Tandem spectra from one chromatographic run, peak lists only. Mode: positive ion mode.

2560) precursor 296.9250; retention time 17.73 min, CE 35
major: 278.9149, 296.9256
minor: 55.6264, 57.7601, 62.1914, 62.6160, 91.3275, 119.2345, 250.6045, 258.2065

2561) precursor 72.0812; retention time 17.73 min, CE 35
major: 72.0813
minor: 72.0450

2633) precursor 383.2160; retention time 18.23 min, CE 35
major: 193.1332
minor: 165.1387, 313.1763, 351.2790

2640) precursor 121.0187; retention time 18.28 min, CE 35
major: 56.9676, 67.0547, 81.0702, 95.0861

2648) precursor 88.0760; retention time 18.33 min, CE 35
major: 88.0761
minor: 57.0230, 60.8937, 70.0657

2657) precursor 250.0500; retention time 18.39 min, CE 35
major: 84.0451, 108.9223, 119.8409, 160.9666, 250.0536

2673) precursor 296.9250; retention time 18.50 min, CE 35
major: 278.9149, 296.9265
minor: 51.0747, 260.9059

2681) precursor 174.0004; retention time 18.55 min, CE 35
major: 71.0600, 87.9281, 96.8788, 112.0810, 174.0009

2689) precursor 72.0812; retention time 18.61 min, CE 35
major: 72.0813
minor: 66.8595

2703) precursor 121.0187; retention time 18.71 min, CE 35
major: 64.7128, 70.3665, 73.2953, 77.0911, 79.8077, 81.0701, 86.6439, 89.2600, 101.5993, 119.2556

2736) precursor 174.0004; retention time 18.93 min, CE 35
major: 59.0696, 61.9698, 118.8347, 170.1252, 174.0009

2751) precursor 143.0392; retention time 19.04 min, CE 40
major: 120.0235, 143.0393
minor: 97.0078, 102.0129

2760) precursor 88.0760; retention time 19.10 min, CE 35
major: 70.0657, 88.0760

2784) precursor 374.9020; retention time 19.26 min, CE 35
major: 61.0774, 197.9050, 321.1436, 338.8798

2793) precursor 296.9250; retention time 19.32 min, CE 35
major: 278.9153, 296.9276
minor: 135.8666, 278.2726

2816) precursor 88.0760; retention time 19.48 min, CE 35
major: 70.0657, 88.0761

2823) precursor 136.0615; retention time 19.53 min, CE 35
major: 136.0616
minor: 59.2236, 60.6038, 124.7643

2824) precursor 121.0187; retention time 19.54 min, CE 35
major: 53.8769, 54.6459, 56.9251, 63.7335, 72.4898, 81.0702, 95.0860

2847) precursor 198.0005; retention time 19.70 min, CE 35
major: 174.9849, 198.0006
minor: 122.1474

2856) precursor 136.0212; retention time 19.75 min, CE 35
major: 136.0215
minor: 67.9150, 68.0204

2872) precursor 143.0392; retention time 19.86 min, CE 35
major: 120.0236, 143.0394
minor: 97.0079, 102.0129

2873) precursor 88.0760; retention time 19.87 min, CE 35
major: 70.0657, 88.0761
minor: 76.0032

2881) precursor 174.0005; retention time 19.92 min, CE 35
major: 174.0014
minor: 56.3527, 168.6257

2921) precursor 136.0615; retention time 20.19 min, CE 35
major: 136.0615
minor: 91.0547, 130.9291

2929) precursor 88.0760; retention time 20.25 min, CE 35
major: 88.0761
minor: 70.0657

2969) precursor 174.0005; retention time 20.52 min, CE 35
major: 174.0014
minor: 50.0238, 51.3405, 87.5001, 102.4558, 113.5258

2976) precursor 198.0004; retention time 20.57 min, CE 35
major: 174.9846, 198.0006
minor: 91.2361, 105.5681

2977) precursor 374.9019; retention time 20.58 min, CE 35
major: 89.8745, 191.1401, 307.3151, 338.8839

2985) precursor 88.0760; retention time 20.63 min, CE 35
major: 88.0761
minor: 70.0657

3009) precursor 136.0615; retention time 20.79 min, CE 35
major: 136.0616
minor: 63.7683, 66.8758, 84.5199, 90.5297

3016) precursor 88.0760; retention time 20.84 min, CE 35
major: 72.0813
minor: 55.6623, 56.8227, 70.0657, 80.9583

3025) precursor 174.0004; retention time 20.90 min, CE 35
major: 174.0004
minor: 56.8986, 70.9868, 78.0440

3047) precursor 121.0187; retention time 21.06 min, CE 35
major: 50.6381, 52.2264, 66.7857, 81.0701, 95.0857

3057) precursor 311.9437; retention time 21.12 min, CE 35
major: 224.1923, 293.9338, 311.9464
minor: 81.1128, 131.0574

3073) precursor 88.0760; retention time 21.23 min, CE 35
major: 88.0761
minor: 70.0657, 82.8992

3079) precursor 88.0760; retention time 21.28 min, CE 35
major: 72.0814
minor: 51.8845, 80.5500

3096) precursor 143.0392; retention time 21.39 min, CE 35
major: 120.0236, 143.0394
minor: 97.0079, 102.0129

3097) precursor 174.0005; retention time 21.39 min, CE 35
major: 174.0003
minor: 82.9379, 86.0260, 98.9395

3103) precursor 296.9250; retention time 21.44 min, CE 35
major: 278.9153, 296.9252
minor: 57.7214, 87.5334, 118.7612, 133.4740, 140.4917, 260.9048

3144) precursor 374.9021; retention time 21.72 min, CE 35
major: 63.5966, 66.3588, 66.4129, 73.3036, 82.8326, 192.3981, 338.8802

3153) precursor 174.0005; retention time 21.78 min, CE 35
major: 174.0011
minor: 50.3643, 50.6835, 52.5104, 56.4925, 59.2946, 59.8667, 61.2365, 95.1712, 111.7954

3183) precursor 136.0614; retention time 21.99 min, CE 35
major: 136.0615
minor: 83.9078, 91.0546

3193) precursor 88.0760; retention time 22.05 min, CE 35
major: 88.0761
minor: 70.0657

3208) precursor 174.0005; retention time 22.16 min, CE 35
major: 174.0005
minor: 70.9833, 75.8792, 98.2109

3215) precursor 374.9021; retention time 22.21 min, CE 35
major: 64.4225, 66.3907, 75.9933, 76.5171, 78.9751, 338.8809

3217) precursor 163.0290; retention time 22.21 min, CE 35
major: 72.8880, 89.8730, 119.0399, 120.0237, 122.0026, 140.0136, 145.0193, 157.9983, 163.0292

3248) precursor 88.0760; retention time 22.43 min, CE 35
major: 72.0813
minor: 63.9244, 70.0656, 78.3739

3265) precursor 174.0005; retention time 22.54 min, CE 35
major: 54.7791, 59.4398, 62.9893, 80.6689, 92.4985, 115.5157, 148.0206, 150.6286, 174.0009

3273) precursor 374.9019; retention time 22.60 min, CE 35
major: 69.2907, 91.2354, 98.7891, 119.4931, 119.7113, 130.7059, 136.2429, 278.0829, 317.5716, 334.3258

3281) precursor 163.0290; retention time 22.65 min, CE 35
major: 120.0235, 122.0022, 136.0397, 140.0133, 163.0293

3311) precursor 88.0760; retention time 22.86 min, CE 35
major: 70.0657, 88.0760
minor: 58.0658

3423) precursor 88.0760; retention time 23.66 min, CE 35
major: 88.0761
minor: 70.0657

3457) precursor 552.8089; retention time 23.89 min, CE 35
major: 128.9533
minor: 91.2343

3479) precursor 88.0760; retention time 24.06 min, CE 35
major: 88.0760
minor: 70.0656

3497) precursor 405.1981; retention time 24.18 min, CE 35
major: 176.7888, 335.1576, 365.7130, 405.1990
minor: 72.8831

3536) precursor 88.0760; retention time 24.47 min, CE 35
major: 70.0657, 88.0761
minor: 70.9299, 71.8947, 77.0647

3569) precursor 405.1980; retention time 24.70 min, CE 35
major: 335.1571, 405.2004
minor: 104.0713, 236.1637, 261.1196

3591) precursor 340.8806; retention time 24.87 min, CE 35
major: 128.9534

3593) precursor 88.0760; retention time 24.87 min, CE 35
major: 88.0760
minor: 57.0648, 70.0657

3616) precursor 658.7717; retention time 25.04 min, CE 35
major: 128.9534
minor: 64.4432, 94.1433, 99.5700, 130.6066, 168.6632, 193.6634, 195.5890, 228.6205, 289.9926

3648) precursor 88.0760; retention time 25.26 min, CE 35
major: 70.0657, 88.0760
minor: 51.7532, 53.5609

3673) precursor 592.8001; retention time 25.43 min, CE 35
major: 128.9534
minor: 91.2375, 446.8463

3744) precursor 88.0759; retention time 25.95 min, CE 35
major: 88.0760
minor: 70.0657

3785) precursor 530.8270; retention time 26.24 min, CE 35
major: 128.9533, 446.8470
minor: 340.8820, 448.9209

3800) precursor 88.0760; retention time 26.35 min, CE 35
major: 88.0761
minor: 70.0657

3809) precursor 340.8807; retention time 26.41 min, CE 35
major: 128.9534

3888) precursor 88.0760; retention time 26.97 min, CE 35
major: 88.0761
minor: 70.0657, 85.0548

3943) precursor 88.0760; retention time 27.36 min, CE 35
major: 88.0761
minor: 70.0658, 80.8915

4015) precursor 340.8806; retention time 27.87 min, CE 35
major: 128.9534

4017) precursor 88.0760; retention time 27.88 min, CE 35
major: 88.0761
minor: 70.0657

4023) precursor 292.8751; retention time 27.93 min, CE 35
major: 128.9534

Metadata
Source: Mus musculus
Acquired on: Thermo Q Exactive Orbitrap
Genotype: wild type
Material: placenta
Method: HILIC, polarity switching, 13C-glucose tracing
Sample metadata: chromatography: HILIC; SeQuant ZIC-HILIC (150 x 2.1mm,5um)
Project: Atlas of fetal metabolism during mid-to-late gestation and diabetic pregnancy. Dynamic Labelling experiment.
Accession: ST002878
